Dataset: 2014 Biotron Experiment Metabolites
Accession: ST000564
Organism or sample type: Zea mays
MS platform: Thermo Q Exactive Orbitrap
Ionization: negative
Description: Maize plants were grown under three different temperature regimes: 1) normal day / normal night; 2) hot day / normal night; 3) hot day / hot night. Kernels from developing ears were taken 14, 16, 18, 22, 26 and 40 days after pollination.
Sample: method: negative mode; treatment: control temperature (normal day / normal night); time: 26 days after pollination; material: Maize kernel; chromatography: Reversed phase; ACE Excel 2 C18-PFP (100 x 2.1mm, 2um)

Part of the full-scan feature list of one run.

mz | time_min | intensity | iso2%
809.516 | 15.41 | 5.2e4 | -
745.504 | 15.42 | 7.6e4 | -
112.954 | 15.42 | 4.5e4 | -
802.560 | 15.42 | 3.8e5 | -
297.244 | 15.42 | 1.4e5 | -
833.609 | 15.42 | 9.7e4 | -
619.420 | 15.46 | 1.1e5 | -
112.972 | 15.46 | 6.6e4 | -
511.008 | 15.46 | 4.0e4 | -
101.024 | 15.47 | 7.3e4 | -
142.982 | 15.48 | 1.8e5 | -
803.564 | 15.49 | 1.8e5 | -
832.606 | 15.49 | 1.9e5 | -
140.986 | 15.50 | 1.9e5 | -
410.273 | 15.51 | 5.9e4 | -
363.215 | 15.51 | 7.0e4 | -
239.060 | 15.53 | 4.0e4 | -
831.597 | 15.54 | 9.7e4 | -
112.953 | 15.54 | 4.0e4 | -
141.067 | 15.55 | 4.0e4 | -
144.977 | 15.55 | 8.7e4 | -
140.986 | 15.57 | 2.0e5 | -
356.186 | 15.57 | 1.5e5 | -
858.623 | 15.57 | 6.4e4 | -
113.017 | 15.57 | 4.5e4 | -
696.470 | 15.57 | 3.5e4 | -
220.147 | 15.58 | 3.6e4 | -
100.961 | 15.59 | 1.3e5 | -
987.625 | 15.59 | 5.3e4 | -
218.067 | 15.59 | 3.7e4 | -
694.956 | 15.61 | 5.6e4 | -
277.217 | 15.61 | 3.0e5 | -
345.205 | 15.61 | 8.8e4 | -
413.191 | 15.61 | 7.3e4 | -
481.179 | 15.61 | 3.3e4 | -
751.074 | 15.62 | 1.4e5 | 29
112.972 | 15.62 | 7.1e4 | -
309.145 | 15.62 | 4.2e4 | -
387.156 | 15.64 | 6.1e4 | -
804.570 | 15.64 | 7.8e4 | -
